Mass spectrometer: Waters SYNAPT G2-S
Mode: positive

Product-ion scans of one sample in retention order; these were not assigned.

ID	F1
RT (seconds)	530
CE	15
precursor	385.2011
# m/z	intensité (%)
122.0955	6
132.0790	5
137.1170	6
142.9388	8
167.9882	5
176.8021	6
179.1075	13
210.8300	5
213.8454	6
283.3113	5
285.7430	9
296.3305	100
297.3367	14
318.8630	6
325.1439	8
348.7858	8
382.1726	6
383.2279	9

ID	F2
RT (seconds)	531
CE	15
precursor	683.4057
# m/z	intensité (%)
128.9579	2
133.0882	2
164.9231	2
182.0559	4
240.9118	2
258.7944	2
282.8465	3
291.8548	3
298.7699	2
315.1761	2
322.9180	2
346.4100	3
363.1553	2
364.7659	2
431.0484	3
454.8733	2
511.6105	2
522.8245	4
527.0317	2
537.2876	2
546.2905	3
573.3469	2
579.7614	3
590.6604	2
624.1572	2
647.3734	3
661.1530	3
683.4066	100

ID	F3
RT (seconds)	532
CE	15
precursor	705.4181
# m/z	intensité (%)
117.9918	9
142.9481	11
160.8965	13
232.8070	13
234.1374	10
243.1195	13
301.2741	9
316.8436	9
318.8758	10
320.9455	14
339.1364	19
386.8026	15
403.3137	11
418.9825	10
429.2349	13
440.7463	9
460.7803	10
478.7022	9
479.8836	26
492.1059	17
523.6304	13
532.6886	9
543.0547	9
590.2225	22
602.3572	19
621.9192	16
647.4005	16
705.4174	100

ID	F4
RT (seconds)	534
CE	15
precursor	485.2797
# m/z	intensité (%)
128.9239	5
161.1781	6
163.2019	7
180.7800	7
190.8186	5
194.0576	7
214.9166	5
232.8423	6
249.9621	5
284.0645	5
291.8600	6
298.3625	6
333.3352	6
345.6578	8
349.9309	5
351.1459	6
352.9506	10
370.3849	5
390.8987	5
397.1792	6
398.4867	6
399.7747	6
407.2869	7
448.3671	11
452.9713	6
479.1107	6
480.2052	6
485.2802	100

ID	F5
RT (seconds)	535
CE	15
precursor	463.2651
# m/z	intensité (%)
131.0882	4
176.0847	4
186.9110	4
219.7857	5
222.9104	6
224.0310	6
243.1195	6
260.8203	5
300.9181	4
311.2936	4
312.3278	4
318.1966	4
344.8210	4
352.7245	5
354.0312	6
358.8222	5
380.2417	5
384.9440	4
388.2529	4
408.2843	5
429.7926	5
433.8069	5
437.1318	9
438.0332	6
446.2722	6
449.3581	4
463.2600	67
463.2688	100

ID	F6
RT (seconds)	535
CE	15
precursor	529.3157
# m/z	intensité (%)
113.1007	3
165.0938	3
201.9815	3
226.8646	5
234.1931	3
237.1115	3
268.1311	5
276.0575	3
294.2457	6
301.1079	4
311.8201	5
335.3365	3
344.8158	4
349.3138	3
375.1975	4
406.0583	3
427.8593	5
435.2177	3
465.3683	3
484.1771	5
485.7035	3
486.2629	3
486.7599	3
500.6988	4
512.2702	3
515.3524	4
521.5221	3
529.3107	100

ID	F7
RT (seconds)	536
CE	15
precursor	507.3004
# m/z	intensité (%)
135.0309	3
159.0845	4
174.0391	3
183.0986	4
199.0888	6
200.8635	7
207.7875	3
227.1240	3
234.8539	3
255.0525	3
266.7443	7
287.1411	4
287.1485	3
290.0110	4
298.0117	3
311.2476	4
331.1745	4
369.1449	3
382.3123	3
382.8458	5
412.7920	3
418.3387	4
418.7768	3
425.9452	4
426.3211	3
446.1625	3
447.2516	5
507.3027	100

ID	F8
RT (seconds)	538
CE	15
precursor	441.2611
# m/z	intensité (%)
107.9145	11
108.1265	11
112.0208	10
137.0556	18
144.1178	11
157.8662	9
173.0710	9
192.1448	21
200.7834	9
243.1191	19
250.2523	11
260.2690	13
260.9048	13
262.0057	10
272.7700	12
298.7444	10
304.8059	10
330.0494	9
331.7282	9
332.2243	12
358.1862	17
378.2332	9
379.3395	12
389.2256	10
390.7099	10
402.8718	22
411.1230	13
441.2626	100

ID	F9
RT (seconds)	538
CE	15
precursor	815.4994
# m/z	intensité (%)
155.0710	1
337.0998	1
519.8418	1
623.9080	1
665.2615	1
729.3892	1
729.4049	1
730.4035	1
772.8168	1
778.5524	1
779.5085	2
780.5163	1
815.5060	100

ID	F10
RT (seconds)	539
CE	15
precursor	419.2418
# m/z	intensité (%)
106.9953	51
159.0209	51
167.0847	42
222.9039	74
229.0694	40
260.9482	51
264.8897	51
276.0439	47
284.2783	51
284.8748	100
311.1259	37
321.1439	35
339.0728	44
349.1301	51
360.2616	33
368.3373	67
368.9831	60
376.1504	40
376.7635	47
383.8848	44
419.2426	46

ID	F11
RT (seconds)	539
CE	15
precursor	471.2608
# m/z	intensité (%)
168.8958	42
169.0790	24
184.8876	28
185.8919	100
186.9558	49
196.9062	22
200.8660	22
212.9804	22
228.8739	24
236.9706	48
243.8487	36
251.0418	22
252.9109	28
264.8450	22
274.9267	37
289.1595	58
304.8549	27
338.8428	30
352.2057	24
366.1493	49
368.7798	30
373.1156	49
375.1952	34
418.3208	27
419.1240	25
428.3029	28
466.3553	27
467.0395	34

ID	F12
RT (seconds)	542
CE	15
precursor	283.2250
# m/z	intensité (%)
109.0810	75
112.1075	44
112.9323	36
118.9891	48
119.9220	40
134.0955	100
137.0043	45
137.8968	36
144.0395	52
148.0081	61
149.9496	54
178.0225	39
181.8805	42
182.0957	51
184.8885	73
196.9626	48
205.2362	45
213.8929	39
219.9898	40
240.2360	42
253.2589	69
256.1678	75
256.2107	45
261.1520	52
268.1901	82
278.0193	40
278.0993	39
283.2219	66

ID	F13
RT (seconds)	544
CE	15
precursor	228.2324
# m/z	intensité (%)
107.0698	33
119.0612	63
133.0769	41
142.0889	71
143.0850	43
143.0907	82
149.0823	41
159.0885	31
160.1060	100
173.0710	63
175.1010	35
185.0836	71
195.9028	78
228.2345	37

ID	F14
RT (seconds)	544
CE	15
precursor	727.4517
# m/z	intensité (%)
126.0636	3
169.0292	3
185.2318	4
250.8052	4
315.1849	3
321.3725	5
334.7491	4
346.7824	5
347.1723	5
355.9292	3
391.9037	6
415.8213	3
419.4103	4
423.1747	4
442.2049	4
457.1245	3
528.2563	4
544.9491	3
554.7617	3
574.7361	5
608.0250	4
622.9678	7
641.3514	5
657.0126	4
666.3729	4
691.4470	4
705.8400	3
727.4578	100

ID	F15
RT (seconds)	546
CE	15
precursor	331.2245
# m/z	intensité (%)
127.0171	27
131.8934	25
142.9750	29
160.0847	34
161.0753	30
161.9734	35
161.9809	50
164.0653	24
171.1784	25
180.1839	22
198.7612	30
215.9869	25
240.2688	28
242.0235	25
245.2402	25
248.9816	47
253.2868	23
258.1843	31
259.0542	23
270.8040	28
271.1924	25
274.8860	29
276.9741	35
281.7559	22
309.3646	50
311.0931	28
316.1846	35
331.2251	100

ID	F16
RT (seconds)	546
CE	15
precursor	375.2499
# m/z	intensité (%)
152.0156	3
176.9951	4
185.0972	2
191.1205	3
208.1437	3
212.0433	4
215.9209	3
241.1064	5
248.9507	5
249.1092	5
252.1349	3
254.1465	4
271.7685	6
279.9955	3
281.9613	6
288.1938	3
290.2083	5
291.8227	7
296.0944	3
307.6907	3
335.2173	10
338.1390	3
348.6728	4
350.9244	7
375.2500	100

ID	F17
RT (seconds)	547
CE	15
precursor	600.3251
# m/z	intensité (%)
123.1188	23
165.8703	13
184.8900	15
240.8858	9
263.8911	13
271.1528	12
287.7599	9
296.1800	10
304.8605	10
311.1548	11
334.7697	23
353.9234	12
397.7799	9
418.7915	13
420.2313	13
430.8062	9
436.1698	18
441.3220	15
462.7571	14
463.9325	13
473.7328	10
476.0092	23
496.9868	9
515.6615	11
565.8749	10
572.3273	9
591.3465	11
600.3282	100

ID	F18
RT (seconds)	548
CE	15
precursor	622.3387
# m/z	intensité (%)
128.9506	33
137.0090	35
164.9218	68
218.0814	43
232.8044	41
269.0444	74
301.1740	42
313.3610	35
331.0947	39
338.1511	41
344.8230	36
350.2704	42
355.1466	46
376.6717	42
380.0921	38
383.4254	38
386.7943	58
393.2599	39
402.3313	45
443.3407	46
483.3049	36
505.2640	48
508.8321	36
512.2761	100
549.0818	35
556.8123	65
605.3278	41
613.0538	58

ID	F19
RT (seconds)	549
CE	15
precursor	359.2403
# m/z	intensité (%)
107.8990	13
109.9184	11
132.0589	11
137.0857	10
143.9302	12
188.2070	10
203.1293	10
210.9490	12
214.1257	14
229.2691	10
236.2428	16
244.7354	10
248.8810	11
249.8053	11
250.1786	11
254.2615	10
255.1545	15
260.2672	11
310.2302	11
310.9273	14
311.3689	14
316.8921	13
345.0462	11
351.1026	11
352.8105	10
353.6624	14
359.2359	72
359.2437	100

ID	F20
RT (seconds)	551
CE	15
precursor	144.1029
# m/z	intensité (%)
102.0551	26
103.9557	19
105.9558	19
106.0658	19
131.0628	15
144.1049	100

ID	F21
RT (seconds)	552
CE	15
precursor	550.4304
# m/z	intensité (%)
108.9760	36
129.0728	85
153.0244	32
179.0014	44
185.8930	32
192.0867	29
200.8619	100
233.8065	32
235.1237	44
262.9919	49
298.2284	37
301.8244	39
314.2892	34
337.1311	34
353.2853	41
368.9228	51
369.8231	44
373.8111	42
379.9796	49
400.3212	58
414.8637	29
421.3329	29
433.9254	39
479.2354	32
485.3904	58
507.1483	34
507.2797	36
533.1492	32

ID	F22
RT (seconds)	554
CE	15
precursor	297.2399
# m/z	intensité (%)
100.0243	67
102.1341	68
123.8778	56
129.1043	60
130.0249	100
130.9163	49
138.1391	63
151.8795	52
160.0773	65
164.8588	60
164.9093	67
172.0060	77
186.8848	79
195.0197	61
196.1752	54
198.8365	56
211.9767	84
212.1403	51
227.1034	58
238.0624	47
239.7690	70
257.9833	51
264.2027	54
266.3233	70
269.8774	49
271.0743	60
274.2242	61
293.8535	65

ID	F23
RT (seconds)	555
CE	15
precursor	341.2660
# m/z	intensité (%)
101.9630	4
117.0008	4
119.0616	6
148.9566	3
151.1703	4
156.0912	4
193.9523	4
209.8452	3
211.1479	3
217.7473	7
224.9131	5
229.0807	4
245.0859	4
271.1529	3
272.9552	4
286.9538	7
297.6797	8
299.3002	4
300.2115	3
301.0763	6
302.0745	4
320.6736	5
327.3109	4
341.2678	100

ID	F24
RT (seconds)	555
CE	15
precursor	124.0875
# m/z	intensité (%)
124.0884	100

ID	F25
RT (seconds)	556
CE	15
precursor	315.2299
# m/z	intensité (%)
138.9683	47
190.1348	82
194.9938	82
196.9754	56
198.0053	41
210.9340	59
229.0772	100
241.0711	91
257.1530	44

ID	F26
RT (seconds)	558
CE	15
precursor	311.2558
# m/z	intensité (%)
101.9793	37
103.0547	29
103.9691	24
105.9061	21
107.8833	23
107.9127	29
120.1373	21
130.9733	31
131.9354	24
186.0992	22
211.1435	21
214.1468	20
215.8764	28
231.8210	32
234.0338	49
258.0678	24
260.1592	33
265.0459	36
269.2624	31
271.1207	29
274.7383	21
274.9659	30
278.8324	20
279.9843	31
288.9871	28
300.0816	24
307.7917	28
311.2571	100

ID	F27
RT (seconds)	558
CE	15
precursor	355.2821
# m/z	intensité (%)
140.9593	5
200.8618	9
212.1976	5
215.0999	9
219.9202	5
251.2369	18
258.7084	10
269.8263	9
270.1533	7
273.1599	5
278.9054	8
296.1432	7
308.0912	5
311.1490	5
312.2029	5
313.2120	6
314.2195	8
325.0541	5
325.1803	5
336.0445	10
355.2812	100

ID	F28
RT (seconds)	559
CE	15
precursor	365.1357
# m/z	intensité (%)
114.9877	41
119.0486	43
128.8762	41
189.8205	32
203.0538	55
219.0941	39
220.0568	22
220.1390	55
223.0649	22
237.1116	38
239.0742	42
253.1567	45
285.1128	100
297.1259	23
301.1166	28
318.2712	26
320.1627	41
321.2462	28
351.0301	39
365.1378	55

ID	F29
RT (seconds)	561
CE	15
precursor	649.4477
# m/z	intensité (%)
130.0860	24
160.0783	16
165.0888	20
184.8883	21
184.9810	24
211.0445	20
231.0957	14
238.8770	13
270.8720	22
278.2570	15
283.2547	19
296.7663	19
296.9404	14
314.9973	13
345.1925	37
388.4245	20
391.7332	13
391.7754	31
398.7183	15
404.3016	14
414.2943	17
461.1226	35
501.2794	15
526.7184	18
534.7819	18
550.8387	17
605.6207	13
649.4560	100

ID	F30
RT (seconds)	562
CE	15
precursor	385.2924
# m/z	intensité (%)
102.0111	2
108.0990	2
124.8671	2
144.0458	1
161.8665	1
166.1651	2
173.1373	1
181.1389	1
211.1595	1
233.1007	2
256.0634	1
266.9478	1
294.9302	1
304.9863	1
310.3882	1
338.9716	2
340.0832	1
342.6701	2
345.2455	1
352.2993	1
353.9073	1
356.9613	1
357.4031	1
363.7027	1
364.8468	1
367.2625	2
372.8797	2
385.2920	100

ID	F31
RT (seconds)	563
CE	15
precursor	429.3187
# m/z	intensité (%)
161.0935	2
186.9130	2
195.1694	2
202.8896	2
229.7904	2
309.2789	2
311.2908	11
313.8172	3
315.6782	2
317.9568	4
328.7877	2
344.0444	3
346.9557	3
351.8677	3
353.7155	2
354.0628	2
362.1122	3
375.1999	2
378.3264	2
390.2184	3
397.2171	3
397.4625	2
399.9760	3
404.3282	3
411.4912	3
413.1571	2
416.1600	3
429.3175	100

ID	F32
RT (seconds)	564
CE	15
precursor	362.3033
# m/z	intensité (%)
129.0694	40
146.9425	100
149.0222	55
158.9605	53
162.8640	59
172.9361	74
176.1439	79
177.0321	40
179.1354	30
210.9341	70
214.0082	77
215.8347	51
217.1243	40
223.1290	40
234.1066	32
248.9362	43
253.0845	32
289.9796	30
290.0893	64
297.1823	55
326.8398	30
357.0190	49
358.1267	38
362.3024	100

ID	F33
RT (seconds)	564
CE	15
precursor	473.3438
# m/z	intensité (%)
149.0993	7
154.9710	7
159.0680	6
172.9202	5
173.0740	5
184.9242	7
191.0255	6
200.8635	14
202.8841	9
202.9952	7
203.8592	8
207.1344	5
242.8493	8
254.8538	6
332.1956	5
338.8431	5
346.7982	10
379.2328	7
383.1693	5
385.0911	8
404.2247	10
415.3179	8
417.0344	8
421.2032	6
425.0302	12
431.3662	8
438.3264	6
473.3476	100

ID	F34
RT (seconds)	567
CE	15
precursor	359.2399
# m/z	intensité (%)
119.0880	4
184.1192	6
184.8866	4
184.8936	3
185.1137	4
198.7949	4
201.0462	2
220.0017	5
221.7895	6
222.1075	4
226.2170	5
229.1065	5
231.1051	8
236.1067	4
241.1794	2
242.9393	4
267.0519	4
268.2960	3
313.1953	3
321.1582	3
321.2374	6
344.2593	3
344.2958	3
359.2403	100

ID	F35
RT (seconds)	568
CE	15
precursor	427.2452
# m/z	intensité (%)
111.0813	22
144.9309	27
177.0772	52
186.9122	21
244.8710	28
248.9990	25
284.2666	27
287.9084	21
294.9374	27
308.1396	38
310.8486	20
311.2922	100
311.3034	38
343.8397	20
344.2213	21
371.1608	50
377.0117	36
382.7113	20
383.7231	35
385.2741	29
403.1991	32
410.3919	52
411.0297	42

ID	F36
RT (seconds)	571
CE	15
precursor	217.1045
# m/z	intensité (%)
102.1004	25
109.0098	46
118.0658	29
131.0642	50
134.0739	29
135.0977	27
160.0433	62
164.2111	59
176.0678	27
177.0720	30
177.1370	32
178.0940	86
186.1249	61
201.1103	45
202.1131	27
214.0469	100
217.1052	47

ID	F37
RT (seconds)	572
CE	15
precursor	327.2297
# m/z	intensité (%)
128.0627	47
167.0844	100
176.8619	42
186.2173	47
214.9716	67
221.0782	42
223.1019	67
226.1184	42
239.0880	78
242.9811	47
246.1531	64
257.1759	100
269.1444	53
289.1543	94
320.0610	72

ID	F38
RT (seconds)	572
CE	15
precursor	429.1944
# m/z	intensité (%)
110.1087	44
133.1007	53
158.9686	39
175.0351	26
184.2077	38
202.8621	47
208.0220	47
212.8058	58
232.8053	23
242.8396	30
244.9595	28
254.9269	57
280.0195	36
291.1975	23
309.2801	38
311.2873	59
311.2959	100
312.2916	35
329.2760	27
338.8386	32
356.1277	30
370.2169	34
383.1194	32
385.3810	30
387.1680	31
389.2095	48
390.2190	28
391.1954	34

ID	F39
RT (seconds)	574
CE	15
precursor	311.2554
# m/z	intensité (%)
108.9615	4
118.0646	4
133.0074	4
134.8513	3
177.1909	5
182.0074	6
184.9835	6
190.1820	3
195.8592	3
197.0576	3
200.0449	4
205.0019	7
205.7866	3
214.9991	3
225.0885	4
230.1903	6
237.8931	3
245.0617	4
259.0055	4
273.7623	3
276.3099	5
283.8017	4
286.9336	4
289.7120	4
298.1173	3
300.8417	5
303.2899	6
311.2562	100

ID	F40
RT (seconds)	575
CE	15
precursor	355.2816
# m/z	intensité (%)
135.0354	1
142.9383	1
168.9185	2
177.0539	1
189.9838	1
205.9925	1
212.1960	2
214.1768	1
221.0430	1
252.9112	1
252.9649	1
266.9942	1
269.2654	2
270.1072	2
271.2460	3
282.0634	2
287.7236	1
296.6888	2
315.1926	3
322.0980	2
340.1353	2
340.3570	2
346.7274	1
350.0403	2
350.3987	1
355.2815	100

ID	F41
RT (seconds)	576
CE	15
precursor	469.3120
# m/z	intensité (%)
112.9893	10
124.9271	15
181.9751	8
198.8652	8
200.8649	19
216.8335	9
223.1466	17
265.1345	15
265.1902	10
268.2994	18
275.1326	10
292.1214	11
313.1438	10
325.0172	8
333.1046	10
334.1637	10
336.1511	8
355.1333	8
356.8319	10
400.1976	11
401.1523	15
403.1862	11
419.2281	12
435.9384	22
453.2141	14
453.2442	17
460.7091	11
469.3123	100

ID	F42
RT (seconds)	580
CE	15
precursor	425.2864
# m/z	intensité (%)
136.0455	14
158.9989	14
160.0493	21
166.0826	15
168.0816	23
173.0423	26
200.8664	14
202.1229	18
203.1642	19
210.9950	18
219.0017	29
224.0279	25
228.0860	33
241.1937	18
259.1287	14
267.0335	18
286.9112	21
297.1136	21
310.2841	24
311.2935	21
328.7345	24
344.2859	15
384.9484	22
385.1840	26
387.1684	22
411.1683	23
425.2806	100
425.2893	79

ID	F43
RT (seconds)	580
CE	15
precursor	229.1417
# m/z	intensité (%)
103.0444	56
114.0551	61
146.0607	50
147.0939	42
147.1071	53
148.0869	69
163.0990	100
174.1033	50
185.0434	42
188.1051	81
190.0988	83
211.1063	44
212.1185	42
212.2386	42
214.1277	42

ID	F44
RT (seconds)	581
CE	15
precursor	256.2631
# m/z	intensité (%)
123.0922	52
144.0939	38
155.1633	38
162.0806	48
165.0737	43
171.0937	100
172.1120	45
173.0691	65
198.1134	45
199.0942	92
227.1428	77
240.1131	50
240.1275	48
256.2616	60

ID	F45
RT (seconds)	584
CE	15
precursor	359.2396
# m/z	intensité (%)
143.0323	5
147.0408	4
147.9992	4
159.0937	3
160.1019	3
179.0856	5
184.8848	7
216.0894	3
224.2552	3
233.0471	4
282.2832	4
284.2997	3
309.1822	3
315.1338	4
315.9768	5
327.2804	3
348.8435	18
359.2398	100

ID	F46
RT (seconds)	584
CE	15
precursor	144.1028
# m/z	intensité (%)
103.9561	33
105.9534	16
144.1042	100

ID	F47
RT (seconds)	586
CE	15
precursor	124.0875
# m/z	intensité (%)
100.8988	30
101.1136	21
101.1190	27
105.8507	25
107.1126	42
108.1368	31
114.9847	40
118.1501	30
124.0907	100

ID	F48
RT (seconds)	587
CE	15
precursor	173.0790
# m/z	intensité (%)
106.0670	36
107.0750	100
118.0552	66
118.0651	57
127.0553	32
130.0657	59
131.0862	40
132.0821	68
133.0840	45
146.0698	45
157.0758	41
158.0998	36
161.0948	48

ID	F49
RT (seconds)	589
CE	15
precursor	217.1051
# m/z	intensité (%)
115.0545	39
128.0662	37
131.0600	34
134.0922	39
135.0405	34
135.0828	37
150.0683	34
158.0937	54
161.0892	56
161.1057	46
162.1302	88
164.1172	34
190.0966	41
202.1016	37
204.0836	37
210.2644	46
217.1046	100

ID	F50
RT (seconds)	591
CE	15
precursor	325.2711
# m/z	intensité (%)
109.0752	10
109.9696	13
113.9618	9
118.1205	22
123.1373	10
147.0780	9
159.9136	15
169.1035	16
172.0901	9
178.8283	12
180.0694	13
186.0887	12
204.8508	9
207.1286	14
209.2223	11
228.2906	9
228.9995	11
264.0029	9
269.0732	21
271.1744	12
279.1363	11
285.1067	10
290.2473	9
305.8612	11
308.0801	10
311.7318	11
317.9001	15
325.2703	100

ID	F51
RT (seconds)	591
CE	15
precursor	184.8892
# m/z	intensité (%)
102.0475	56
102.8881	56
116.0585	68
118.0516	64
137.1350	80
143.0714	80
144.0667	100
144.0772	91
172.0863	68
